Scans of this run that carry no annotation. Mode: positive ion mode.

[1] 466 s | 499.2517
(123.0425,100)
(181.0831,87)
(497.3214,83)
(237.1106,79)
(223.0951,67)
(195.0976,63)
(255.1199,58)
(253.1395,57)
(197.0795,55)
(209.0777,47)
(295.1505,47)
(235.1291,43)
(123.0808,43)
(267.1212,43)

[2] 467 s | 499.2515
(123.0426,100)
(255.1198,91)
(237.1096,83)
(209.0773,73)
(267.1193,68)
(123.0812,64)
(181.0826,63)
(137.0583,57)
(139.0766,57)
(197.0793,53)
(499.2490,52)
(295.1551,51)
(497.3247,44)
(223.0940,38)

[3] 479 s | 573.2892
(329.1604,100)
(255.1238,100)
(123.0420,89)
(197.0788,89)
(181.0835,85)
(137.0580,77)
(237.1109,65)
(195.0999,64)
(311.1498,63)
(209.0771,55)
(123.0827,52)
(281.1391,51)
(97.0664,50)
(573.2962,48)

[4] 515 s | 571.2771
(123.0422,100)
(329.1577,55)
(209.0774,51)
(237.1104,41)
(137.0590,35)
(181.0836,33)
(295.1530,32)
(193.0862,31)
(123.0819,31)
(267.1198,29)
(197.0798,27)
(179.0692,27)
(311.1483,27)
(341.1605,27)

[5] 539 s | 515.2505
(123.0428,100)
(181.0838,71)
(197.0792,59)
(209.0807,51)
(237.1112,46)
(255.1213,43)
(195.1000,42)
(137.0590,42)
(267.1224,38)
(123.0824,35)
(256.2657,31)
(121.0642,29)
(329.1553,24)
(251.1275,23)

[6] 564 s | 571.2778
(123.0419,100)
(195.1001,81)
(181.0851,72)
(237.1101,67)
(137.0582,57)
(197.0786,55)
(329.1601,50)
(569.3046,48)
(193.0842,47)
(123.0805,45)
(255.1239,44)
(267.1229,43)
(295.1544,40)
(209.0793,36)

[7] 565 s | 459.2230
(123.0418,100)
(255.1196,65)
(183.0631,38)
(181.0837,38)
(197.0780,37)
(137.0565,36)
(97.0655,33)
(269.1338,31)
(195.0997,26)
(209.0814,26)
(123.0834,25)
(139.0745,20)
(237.1104,20)
(211.0940,20)

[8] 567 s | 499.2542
(123.0421,100)
(255.1206,58)
(181.0840,48)
(137.0580,45)
(237.1121,44)
(195.1010,42)
(223.0942,35)
(253.1037,33)
(267.1224,32)
(123.0822,31)
(221.1157,29)
(177.0892,28)
(197.0804,28)
(497.2729,25)

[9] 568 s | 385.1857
(255.1209,100)
(123.0426,74)
(183.0635,53)
(181.0843,51)
(121.0640,34)
(137.0585,31)
(123.0805,30)
(197.0803,27)
(195.1010,25)
(237.1125,23)
(107.0861,22)
(139.0744,18)
(97.0660,16)
(179.1071,16)

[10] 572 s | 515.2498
(123.0427,100)
(137.0576,73)
(209.0785,70)
(181.0849,65)
(255.1199,65)
(197.0790,64)
(267.1209,62)
(237.1109,51)
(193.0845,45)
(123.0818,45)
(311.1471,43)
(256.2662,43)
(283.2620,39)
(295.1547,38)

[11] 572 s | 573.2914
(123.0427,100)
(329.1590,85)
(197.0799,79)
(137.0585,63)
(181.0841,60)
(255.1223,60)
(209.0785,49)
(195.1010,40)
(211.0956,33)
(573.2926,32)
(123.0804,30)
(237.1111,29)
(179.0681,28)
(253.1051,27)

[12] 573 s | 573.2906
(123.0420,100)
(255.1209,93)
(329.1583,89)
(181.0841,81)
(197.0802,75)
(137.0579,70)
(209.0793,58)
(237.1131,50)
(123.0811,45)
(313.1628,42)
(195.1005,41)
(267.1211,40)
(311.1467,38)
(295.1530,38)

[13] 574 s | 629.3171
(123.0423,100)
(255.1203,63)
(329.1613,55)
(181.0838,51)
(209.0789,48)
(137.0581,47)
(197.0784,46)
(237.1121,36)
(323.1492,36)
(341.1581,35)
(223.0965,34)
(195.1008,32)
(253.1058,32)
(295.1515,32)

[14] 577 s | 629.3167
(329.1611,100)
(123.0416,95)
(137.0573,64)
(255.1228,62)
(197.0791,60)
(181.0844,59)
(209.0790,56)
(267.1222,56)
(195.1005,47)
(237.1099,46)
(311.1505,46)
(313.1651,44)
(323.1496,42)
(193.0838,40)

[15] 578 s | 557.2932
(123.0423,100)
(181.0844,89)
(237.1112,58)
(137.0573,56)
(197.0785,53)
(195.0998,47)
(329.1602,44)
(255.1222,43)
(209.0795,42)
(295.1165,42)
(295.1513,41)
(313.1624,40)
(311.1474,39)
(177.0893,37)

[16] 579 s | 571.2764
(123.0417,100)
(181.0847,64)
(195.0993,63)
(329.1578,61)
(197.0797,53)
(137.0587,51)
(255.1214,51)
(209.0797,48)
(237.1114,41)
(123.0813,41)
(179.1066,37)
(251.1274,37)
(253.1411,32)
(323.1472,31)

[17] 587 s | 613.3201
(123.0422,100)
(137.0584,78)
(209.0805,76)
(329.1579,75)
(181.0842,72)
(195.1010,62)
(311.1463,61)
(341.1581,57)
(313.1628,51)
(237.1096,48)
(197.0785,47)
(223.0960,46)
(251.1267,43)
(295.1520,43)

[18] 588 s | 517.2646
(515.4462,100)
(123.0424,68)
(237.1102,50)
(197.0788,49)
(181.0847,48)
(123.0810,42)
(255.1218,39)
(137.0590,30)
(195.1011,30)
(183.0648,27)
(193.0865,25)
(515.3687,20)
(311.1468,19)
(139.0741,18)

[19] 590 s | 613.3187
(123.0418,100)
(209.0795,81)
(181.0847,77)
(123.0809,74)
(295.1530,73)
(329.1588,67)
(195.0984,66)
(237.1108,64)
(255.1221,60)
(197.0801,59)
(611.3108,53)
(137.0583,49)
(313.1648,48)
(311.1488,46)

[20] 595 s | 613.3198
(329.1598,100)
(123.0423,95)
(181.0842,80)
(137.0574,65)
(237.1120,57)
(255.1215,55)
(197.0787,53)
(311.1466,45)
(195.0997,45)
(295.1506,44)
(209.0799,43)
(183.0647,41)
(123.0808,40)
(223.0943,40)

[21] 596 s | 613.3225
(123.0424,100)
(329.1607,90)
(181.0844,84)
(195.1009,68)
(197.0787,65)
(311.1493,63)
(137.0579,62)
(209.0804,59)
(237.1114,55)
(253.1042,55)
(313.1634,52)
(251.1267,51)
(255.1202,46)
(123.0810,45)

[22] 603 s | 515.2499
(123.0426,100)
(181.0845,84)
(255.1208,65)
(209.0795,63)
(197.0791,62)
(137.0580,54)
(256.2661,54)
(267.1214,49)
(237.1097,48)
(195.0994,45)
(123.0805,40)
(515.2534,39)
(121.0634,39)
(325.1632,37)

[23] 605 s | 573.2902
(329.1599,100)
(123.0422,99)
(571.4728,83)
(197.0793,78)
(181.0846,75)
(137.0579,63)
(255.1210,60)
(195.1009,58)
(123.0799,50)
(183.0646,48)
(295.1540,44)
(237.1107,43)
(253.1057,41)
(209.0802,40)

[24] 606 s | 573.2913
(123.0427,100)
(329.1579,84)
(571.4710,61)
(181.0844,58)
(137.0582,58)
(255.1217,47)
(123.0815,45)
(209.0799,42)
(195.1004,40)
(267.1228,36)
(237.1098,36)
(197.0792,34)
(311.1463,33)
(295.1519,29)

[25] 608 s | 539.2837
(123.0420,100)
(282.2809,91)
(237.1111,54)
(123.0804,41)
(181.0834,40)
(209.0793,38)
(539.2881,37)
(295.1515,37)
(137.0586,36)
(267.1229,33)
(235.1314,33)
(251.1296,30)
(195.1032,25)
(179.0689,25)

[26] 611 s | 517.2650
(515.4456,100)
(123.0419,63)
(197.0792,43)
(181.0855,39)
(137.0578,39)
(123.0812,37)
(195.0999,37)
(183.0633,31)
(237.1089,28)
(255.1210,28)
(97.0652,25)
(517.2703,23)
(223.0951,23)
(139.0750,19)

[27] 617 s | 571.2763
(181.0843,100)
(123.0421,95)
(329.1585,85)
(197.0789,55)
(255.1211,52)
(137.0575,47)
(237.1107,46)
(195.0994,45)
(311.1491,43)
(267.1215,41)
(569.3074,41)
(123.0803,39)
(179.0681,39)
(211.0959,37)

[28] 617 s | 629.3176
(329.1584,100)
(137.0576,71)
(123.0421,68)
(255.1222,65)
(209.0795,56)
(197.0786,55)
(181.0845,53)
(325.1633,51)
(195.1007,46)
(295.1516,38)
(237.1100,38)
(341.1581,31)
(629.3126,30)
(123.0808,30)

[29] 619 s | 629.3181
(329.1590,100)
(181.0843,55)
(137.0585,47)
(123.0419,44)
(341.1576,42)
(237.1095,42)
(197.0792,38)
(209.0791,37)
(255.1217,36)
(627.5320,35)
(195.0992,31)
(223.0957,29)
(325.1650,28)
(295.1523,27)

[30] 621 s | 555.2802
(123.0420,100)
(181.0836,80)
(137.0573,65)
(195.1011,59)
(237.1096,59)
(251.1255,49)
(123.0822,44)
(295.1173,42)
(209.0803,40)
(255.1218,39)
(193.0833,39)
(295.1513,35)
(197.0784,34)
(555.2779,34)

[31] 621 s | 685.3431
(123.0424,100)
(329.1582,78)
(209.0801,63)
(181.0841,59)
(255.1221,55)
(137.0580,53)
(197.0790,51)
(369.1902,50)
(237.1093,47)
(195.0998,46)
(123.0806,45)
(311.1478,44)
(385.1836,42)
(381.1888,41)

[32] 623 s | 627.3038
(329.1590,100)
(341.1577,87)
(137.0589,86)
(123.0423,80)
(197.0795,77)
(624.0377,74)
(209.0780,59)
(255.1207,58)
(237.1104,56)
(295.1521,55)
(123.0801,54)
(311.1461,53)
(323.1485,52)
(195.1007,50)

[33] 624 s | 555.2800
(123.0425,100)
(237.1102,83)
(181.0838,71)
(195.1006,66)
(197.0801,61)
(295.1515,60)
(209.0796,57)
(311.1484,55)
(123.0808,52)
(179.0680,52)
(309.1335,47)
(309.1684,45)
(267.1225,43)
(137.0574,42)

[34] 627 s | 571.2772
(123.0419,100)
(181.0843,87)
(329.1591,86)
(255.1212,84)
(197.0788,79)
(193.0852,61)
(195.1015,59)
(311.1473,58)
(137.0584,53)
(237.1117,52)
(179.1055,50)
(183.0633,49)
(313.1644,48)
(123.0804,46)

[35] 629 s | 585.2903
(329.1585,100)
(123.0418,97)
(209.0793,59)
(197.0787,57)
(181.0836,52)
(123.0813,47)
(255.1208,47)
(183.0625,45)
(137.0582,44)
(325.1639,43)
(237.1110,41)
(341.1589,38)
(223.0946,37)
(195.0984,37)

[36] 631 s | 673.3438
(329.1577,100)
(123.0420,87)
(255.1204,56)
(369.1930,52)
(209.0801,44)
(341.1601,41)
(195.0992,40)
(197.0804,39)
(313.1622,39)
(137.0580,38)
(181.0836,36)
(183.0636,36)
(193.0851,35)
(237.1093,33)

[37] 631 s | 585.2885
(329.1592,100)
(123.0421,93)
(209.0786,84)
(181.0845,69)
(123.0798,64)
(311.1491,56)
(195.1000,53)
(255.1216,52)
(197.0780,50)
(137.0578,45)
(124.0871,44)
(325.1649,42)
(237.1088,42)
(267.1228,38)

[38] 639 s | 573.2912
(329.1587,100)
(123.0417,79)
(255.1214,75)
(197.0790,70)
(123.0805,67)
(181.0842,63)
(195.0992,55)
(137.0569,48)
(209.0787,45)
(97.0657,43)
(193.0825,33)
(124.0880,33)
(165.0533,32)
(113.0598,32)

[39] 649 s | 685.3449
(123.0419,100)
(329.1580,77)
(381.1893,57)
(385.1844,55)
(255.1216,54)
(237.1103,54)
(137.0578,52)
(181.0845,52)
(123.0811,50)
(209.0790,48)
(341.1623,45)
(97.0651,40)
(124.0868,39)
(223.0948,38)

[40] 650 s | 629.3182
(329.1585,100)
(181.0845,52)
(123.0410,52)
(627.5345,45)
(123.0804,44)
(137.0578,44)
(255.1204,40)
(195.0997,38)
(209.0791,35)
(311.1465,34)
(137.0971,33)
(197.0787,33)
(97.0653,32)
(313.1657,30)

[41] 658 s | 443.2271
(124.0871,100)
(123.0811,93)
(123.0415,61)
(255.1197,49)
(237.1105,48)
(181.0835,44)
(97.0660,43)
(195.1000,38)
(121.1028,36)
(125.0951,33)
(139.0759,29)
(165.0543,29)
(443.2279,28)
(197.0791,28)

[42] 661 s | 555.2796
(124.0885,100)
(123.0810,80)
(123.0424,78)
(193.0836,59)
(181.0833,50)
(255.1201,50)
(97.0640,49)
(237.1116,43)
(195.0994,42)
(137.0966,40)
(109.1013,37)
(137.0569,36)
(251.1257,36)
(295.1539,32)

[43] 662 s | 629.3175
(329.1593,100)
(123.0808,93)
(255.1223,62)
(323.1481,60)
(181.0825,54)
(137.0578,52)
(123.0416,48)
(195.1004,43)
(311.1480,41)
(223.0941,39)
(209.0789,36)
(197.0783,34)
(313.1642,34)
(124.0859,34)

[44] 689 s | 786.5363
(124.0870,100)
(607.3913,47)
(551.3300,39)
(663.4594,31)
(495.2641,23)
(608.3978,17)
(123.0805,15)
(552.3308,13)
(496.2708,13)
(664.4600,12)
(123.0421,12)
(197.0782,11)
(137.0571,10)
(387.2000,10)

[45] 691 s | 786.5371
(124.0871,100)
(551.3317,57)
(607.3943,46)
(663.4554,40)
(495.2663,35)
(664.4612,24)
(608.3941,19)
(496.2733,15)
(552.3311,13)
(125.0908,10)
(123.0419,9)
(123.0814,7)
(137.0576,7)
(443.2248,7)

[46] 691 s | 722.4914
(551.3300,100)
(607.3922,95)
(495.2675,85)
(663.4559,65)
(552.3340,41)
(608.3947,36)
(664.4575,30)
(496.2704,26)
(685.4374,18)
(439.2039,14)
(609.3978,7)
(553.3374,7)
(686.4447,6)
(440.2090,5)

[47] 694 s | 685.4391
(685.4376,100)
(123.0798,13)
(329.1613,10)
(381.1924,9)
(137.0590,9)
(123.0419,8)
(197.0796,8)
(209.0790,7)
(369.1888,7)
(387.2027,7)
(95.0859,6)
(195.0993,6)
(385.1855,6)
(181.0840,6)

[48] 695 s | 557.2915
(124.0872,100)
(123.0802,64)
(181.0839,55)
(123.0414,54)
(137.0963,35)
(197.0781,35)
(237.1110,34)
(179.1053,32)
(255.1214,31)
(195.0992,30)
(557.2949,28)
(121.1034,27)
(99.0452,27)
(113.0596,26)

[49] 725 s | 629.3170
(329.1573,100)
(255.1212,52)
(123.0417,48)
(137.0579,48)
(197.0781,46)
(195.0987,45)
(209.0799,43)
(183.0622,36)
(325.1602,36)
(341.1588,35)
(181.0856,32)
(311.1471,30)
(295.1519,29)
(211.0937,27)

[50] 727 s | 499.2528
(123.0418,100)
(237.1108,98)
(255.1197,58)
(209.0797,55)
(181.0845,51)
(195.0983,48)
(124.0875,39)
(197.0785,38)
(137.0572,38)
(295.1504,37)
(499.2513,36)
(223.0949,33)
(177.0897,32)
(183.0608,32)

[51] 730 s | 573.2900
(123.0418,100)
(329.1601,86)
(197.0783,70)
(181.0839,61)
(255.1194,52)
(209.0784,47)
(195.0993,46)
(267.1218,37)
(137.0581,37)
(311.1474,35)
(295.1540,35)
(237.1120,33)
(571.2734,27)
(313.1639,27)

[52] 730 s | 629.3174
(329.1591,100)
(255.1214,58)
(123.0426,50)
(197.0786,48)
(209.0800,43)
(181.0828,40)
(313.1647,37)
(341.1583,36)
(311.1490,30)
(137.0583,30)
(195.0994,30)
(295.1526,28)
(309.1314,27)
(323.1480,26)

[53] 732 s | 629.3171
(329.1585,100)
(197.0775,71)
(255.1203,59)
(123.0422,59)
(209.0788,53)
(325.1626,49)
(181.0838,41)
(137.0590,39)
(323.1466,38)
(195.0993,36)
(183.0632,32)
(295.1536,31)
(237.1095,30)
(313.1650,30)

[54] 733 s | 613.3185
(329.1587,100)
(123.0422,81)
(137.0577,69)
(181.0829,60)
(209.0796,57)
(311.1469,50)
(195.0996,49)
(197.0776,47)
(341.1582,46)
(251.1272,46)
(313.1632,42)
(295.1512,41)
(253.1051,41)
(237.1115,40)

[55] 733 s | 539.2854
(282.2820,100)
(123.0435,64)
(237.1093,54)
(181.0830,50)
(295.1518,40)
(537.2686,38)
(193.0847,38)
(539.2836,37)
(235.1317,35)
(177.0903,34)
(223.0946,32)
(137.0574,32)
(209.0772,30)
(277.1404,29)

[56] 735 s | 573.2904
(329.1588,100)
(123.0425,80)
(181.0843,72)
(255.1218,56)
(197.0790,50)
(573.2888,42)
(137.0573,38)
(195.0986,37)
(311.1467,36)
(237.1091,33)
(209.0791,31)
(211.0955,28)
(313.1650,28)
(183.0637,26)

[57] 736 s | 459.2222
(123.0416,100)
(255.1210,82)
(197.0788,79)
(181.0842,48)
(183.0625,42)
(137.0579,42)
(195.1001,41)
(269.1353,28)
(459.2230,25)
(209.0794,25)
(329.1599,25)
(193.0858,24)
(211.0946,22)
(251.1263,22)

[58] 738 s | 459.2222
(123.0416,100)
(255.1209,74)
(197.0791,56)
(181.0845,54)
(137.0572,47)
(183.0629,44)
(269.1336,39)
(457.3488,25)
(165.0535,24)
(195.1008,23)
(325.1654,21)
(209.0781,21)
(237.1082,21)
(329.1583,20)

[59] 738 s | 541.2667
(123.0417,100)
(209.0791,64)
(195.0985,63)
(295.1530,63)
(197.0783,59)
(137.0581,54)
(237.1117,51)
(251.1256,50)
(181.0852,48)
(255.1215,43)
(193.0844,36)
(223.0939,36)
(283.1152,36)
(539.2777,33)

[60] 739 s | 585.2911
(329.1586,100)
(123.0416,77)
(209.0795,72)
(197.0795,57)
(181.0829,55)
(137.0581,42)
(341.1565,40)
(237.1118,40)
(179.0685,37)
(267.1220,37)
(255.1218,37)
(223.0929,32)
(313.1620,31)
(195.0997,31)

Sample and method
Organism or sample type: Homo sapiens
MS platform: maXis
Material: feces (swab extract)
Extract: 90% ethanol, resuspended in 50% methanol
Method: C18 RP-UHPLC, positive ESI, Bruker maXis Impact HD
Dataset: feeding study
